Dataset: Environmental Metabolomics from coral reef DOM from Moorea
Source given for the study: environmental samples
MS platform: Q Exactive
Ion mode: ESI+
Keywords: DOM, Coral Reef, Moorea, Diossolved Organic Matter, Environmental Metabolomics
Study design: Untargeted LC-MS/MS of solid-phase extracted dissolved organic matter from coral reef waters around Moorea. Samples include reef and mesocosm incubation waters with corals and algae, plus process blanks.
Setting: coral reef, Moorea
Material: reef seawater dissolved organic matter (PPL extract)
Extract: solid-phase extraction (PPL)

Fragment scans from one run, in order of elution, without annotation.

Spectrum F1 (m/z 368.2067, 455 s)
m=81.0699 h=13
m=105.0699 h=14
m=107.0855 h=16
m=109.0648 h=14
m=119.0854 h=14
m=121.1009 h=16
m=135.0805 h=15
m=145.1010 h=14
m=159.1163 h=18
m=161.0965 h=14
m=165.0911 h=13
m=171.1167 h=19
m=187.1124 h=15
m=217.1224 h=14
m=227.1433 h=22
m=231.1380 h=14
m=245.1543 h=22
m=255.1382 h=24
m=259.1695 h=20
m=269.1542 h=17
m=273.1482 h=34
m=277.1067 h=15
m=287.1642 h=42
m=291.1590 h=27
m=301.1428 h=26
m=305.1384 h=17
m=305.1741 h=42
m=315.1581 h=40
m=315.1960 h=22
m=319.1537 h=35
m=333.1321 h=18
m=333.1690 h=96
m=333.2058 h=18
m=351.1432 h=19
m=351.1802 h=100
m=368.2078 h=21

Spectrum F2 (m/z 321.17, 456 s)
m=81.0701 h=20
m=93.0698 h=25
m=95.0854 h=22
m=105.0699 h=20
m=107.0855 h=30
m=109.0648 h=22
m=119.0856 h=29
m=121.1012 h=32
m=133.1011 h=34
m=145.1009 h=28
m=157.1011 h=25
m=159.1171 h=24
m=161.0961 h=20
m=169.1010 h=19
m=171.1166 h=22
m=173.0961 h=21
m=173.1324 h=25
m=175.1117 h=19
m=179.1067 h=42
m=187.1121 h=24
m=197.1332 h=23
m=201.1272 h=22
m=211.1479 h=25
m=215.1074 h=22
m=215.1433 h=22
m=229.1228 h=23
m=229.1584 h=19
m=243.1380 h=36
m=257.1536 h=42
m=261.1487 h=30
m=275.1637 h=35
m=285.1475 h=35
m=289.1432 h=20
m=303.1581 h=70
m=303.1942 h=30
m=321.1680 h=100

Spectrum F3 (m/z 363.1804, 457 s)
m=81.0702 h=19
m=95.0492 h=19
m=95.0856 h=20
m=105.0697 h=19
m=107.0854 h=24
m=109.0648 h=23
m=119.0853 h=26
m=133.1015 h=23
m=143.0856 h=18
m=145.1014 h=19
m=157.1013 h=23
m=159.1167 h=26
m=169.1010 h=19
m=171.1164 h=22
m=173.0963 h=23
m=183.1166 h=23
m=185.0959 h=18
m=201.0906 h=22
m=211.1115 h=18
m=211.1482 h=18
m=213.1277 h=21
m=225.1278 h=27
m=229.1224 h=21
m=243.1372 h=30
m=257.1544 h=26
m=271.1343 h=21
m=271.1682 h=25
m=285.1487 h=29
m=299.1638 h=35
m=303.1587 h=21
m=317.1745 h=23
m=327.1589 h=28
m=331.1538 h=24
m=345.1696 h=61
m=345.2072 h=21
m=363.1791 h=100

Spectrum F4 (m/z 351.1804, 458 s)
m=81.0700 h=28
m=95.0856 h=29
m=105.0697 h=27
m=107.0855 h=36
m=109.0646 h=33
m=119.0854 h=35
m=121.1014 h=32
m=123.0805 h=28
m=133.1013 h=28
m=145.1009 h=38
m=149.0957 h=27
m=157.1008 h=31
m=159.1170 h=32
m=161.0958 h=28
m=165.0912 h=27
m=171.1171 h=40
m=173.0962 h=31
m=185.1328 h=27
m=187.1122 h=33
m=195.1169 h=27
m=203.1070 h=27
m=213.1281 h=34
m=217.1231 h=30
m=227.1426 h=32
m=231.1380 h=33
m=245.1541 h=32
m=255.1381 h=45
m=259.1697 h=34
m=273.1483 h=48
m=287.1638 h=47
m=301.1431 h=43
m=315.1582 h=37
m=319.1545 h=30
m=333.1690 h=58
m=333.2067 h=38
m=351.1789 h=100

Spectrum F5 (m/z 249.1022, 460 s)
m=83.0857 h=7
m=95.0492 h=100
m=105.0336 h=10
m=105.0699 h=7
m=107.0854 h=10
m=111.0805 h=11
m=119.0856 h=10
m=131.0858 h=6
m=133.1011 h=9
m=137.0961 h=8
m=143.0856 h=7
m=145.1012 h=9
m=147.0804 h=7
m=147.1168 h=6
m=149.0957 h=6
m=153.0908 h=7
m=157.1012 h=7
m=161.0963 h=9
m=161.1326 h=6
m=171.1168 h=7
m=175.0754 h=7
m=175.1118 h=6
m=182.0963 h=15
m=185.1324 h=6
m=189.0903 h=9
m=189.1276 h=12
m=191.1067 h=6
m=203.1067 h=6
m=203.1428 h=8
m=207.0800 h=8
m=207.1376 h=9
m=213.1277 h=5
m=231.1019 h=6
m=231.1376 h=14
m=232.0756 h=40
m=249.1027 h=45

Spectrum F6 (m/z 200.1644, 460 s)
m=79.0544 h=8
m=81.0701 h=100
m=83.0857 h=7
m=85.0649 h=55
m=91.0542 h=10
m=93.0700 h=5
m=95.0856 h=98
m=97.0648 h=9
m=99.0804 h=10
m=105.0699 h=14
m=107.0856 h=6
m=119.0856 h=16
m=121.1012 h=13
m=123.1168 h=17
m=135.1171 h=3
m=137.1325 h=9
m=146.9610 h=3
m=147.1168 h=60
m=165.1275 h=43
m=183.1380 h=21
m=200.1644 h=8

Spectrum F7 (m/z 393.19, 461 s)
m=93.0699 h=22
m=105.0699 h=23
m=107.0856 h=23
m=119.0857 h=29
m=121.1011 h=21
m=123.0805 h=25
m=133.1013 h=23
m=135.0805 h=20
m=145.1010 h=22
m=157.1012 h=21
m=159.0806 h=21
m=159.1168 h=21
m=161.0959 h=20
m=171.1167 h=25
m=173.0963 h=19
m=185.1328 h=20
m=187.1117 h=23
m=197.1325 h=20
m=213.1274 h=19
m=217.1228 h=19
m=229.1224 h=22
m=241.1230 h=24
m=255.1389 h=29
m=269.1533 h=26
m=283.1327 h=20
m=297.1480 h=22
m=315.1587 h=40
m=329.1748 h=24
m=333.1692 h=25
m=343.1547 h=27
m=347.1862 h=21
m=357.1682 h=27
m=357.2057 h=22
m=361.1657 h=32
m=375.1781 h=45
m=393.1890 h=100

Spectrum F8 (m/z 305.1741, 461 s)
m=93.0699 h=14
m=95.0856 h=15
m=105.0702 h=16
m=109.0649 h=20
m=119.0858 h=21
m=121.1012 h=20
m=123.0806 h=14
m=131.0863 h=14
m=133.1013 h=17
m=135.0797 h=15
m=143.0852 h=15
m=145.1012 h=21
m=149.0961 h=14
m=157.1013 h=22
m=159.1172 h=23
m=161.0958 h=16
m=171.1170 h=27
m=185.0961 h=18
m=185.1329 h=16
m=187.1117 h=16
m=189.1277 h=26
m=199.1116 h=20
m=199.1480 h=18
m=203.1067 h=20
m=213.1274 h=20
m=227.1074 h=16
m=227.1430 h=23
m=231.1017 h=15
m=241.1576 h=19
m=245.1541 h=35
m=259.0851 h=17
m=259.1304 h=18
m=259.1689 h=28
m=287.1277 h=18
m=287.1640 h=66
m=305.1740 h=100

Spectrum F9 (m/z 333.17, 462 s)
m=81.0699 h=13
m=93.0699 h=13
m=95.0492 h=13
m=95.0855 h=17
m=105.0700 h=13
m=107.0856 h=22
m=109.0650 h=14
m=121.1013 h=16
m=131.0856 h=14
m=135.0804 h=15
m=145.1012 h=22
m=147.0806 h=12
m=149.0960 h=14
m=157.1014 h=19
m=159.1165 h=14
m=169.1011 h=14
m=171.1171 h=20
m=173.0965 h=13
m=173.1322 h=13
m=175.1119 h=13
m=185.1328 h=17
m=195.1171 h=12
m=199.1121 h=16
m=213.1272 h=21
m=227.1421 h=14
m=241.1226 h=15
m=255.1380 h=22
m=269.1540 h=17
m=271.1689 h=14
m=273.1480 h=21
m=287.1641 h=31
m=297.1842 h=20
m=301.1430 h=13
m=315.1584 h=37
m=315.1956 h=26
m=333.1685 h=100

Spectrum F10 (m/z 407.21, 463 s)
m=93.0697 h=26
m=95.0490 h=25
m=95.0858 h=32
m=97.0649 h=20
m=105.0698 h=24
m=107.0856 h=34
m=109.0650 h=28
m=109.1011 h=19
m=119.0857 h=25
m=121.1008 h=30
m=123.0806 h=21
m=133.1012 h=33
m=135.0806 h=23
m=143.0857 h=21
m=145.1015 h=27
m=147.0804 h=21
m=157.1013 h=33
m=171.1169 h=27
m=175.1115 h=23
m=187.1118 h=26
m=199.1113 h=19
m=213.1275 h=21
m=217.1230 h=19
m=236.0833 h=69
m=241.1223 h=20
m=269.1529 h=27
m=311.1640 h=26
m=315.1588 h=21
m=329.1371 h=22
m=329.1752 h=29
m=343.1907 h=24
m=371.1862 h=30
m=375.1416 h=26
m=375.1802 h=20
m=389.1974 h=46
m=407.2057 h=100

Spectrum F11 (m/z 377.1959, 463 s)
m=81.0699 h=24
m=93.0698 h=20
m=95.0854 h=18
m=107.0857 h=21
m=109.0648 h=20
m=109.1011 h=17
m=119.0856 h=18
m=121.1011 h=16
m=123.0805 h=16
m=131.0857 h=18
m=133.1012 h=20
m=145.1013 h=19
m=157.1014 h=24
m=159.1165 h=20
m=171.1168 h=21
m=185.1324 h=18
m=187.1117 h=16
m=197.1327 h=22
m=199.1115 h=16
m=215.1071 h=16
m=225.1277 h=17
m=229.1228 h=18
m=257.1182 h=16
m=271.1328 h=17
m=271.1692 h=18
m=281.1542 h=19
m=285.1480 h=20
m=299.1635 h=25
m=313.1426 h=17
m=313.1794 h=26
m=317.1750 h=16
m=331.1905 h=22
m=341.1750 h=27
m=345.1707 h=21
m=359.1852 h=50
m=377.1952 h=100

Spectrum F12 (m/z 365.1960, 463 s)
m=81.0700 h=34
m=95.0855 h=38
m=105.0697 h=32
m=107.0857 h=37
m=109.0648 h=37
m=109.1013 h=33
m=119.0855 h=40
m=121.1011 h=33
m=133.1012 h=40
m=145.1008 h=34
m=157.1007 h=36
m=159.1171 h=35
m=171.1167 h=46
m=173.0962 h=35
m=173.1327 h=34
m=175.1116 h=33
m=185.1320 h=31
m=199.1112 h=40
m=213.1275 h=31
m=217.1230 h=35
m=227.1069 h=31
m=241.1222 h=32
m=245.1167 h=31
m=269.1536 h=38
m=283.1695 h=39
m=287.1277 h=35
m=287.1637 h=53
m=301.1794 h=46
m=315.1589 h=35
m=329.1738 h=48
m=330.1782 h=35
m=333.1685 h=37
m=347.1476 h=31
m=347.1859 h=80
m=348.1902 h=32
m=365.1955 h=100
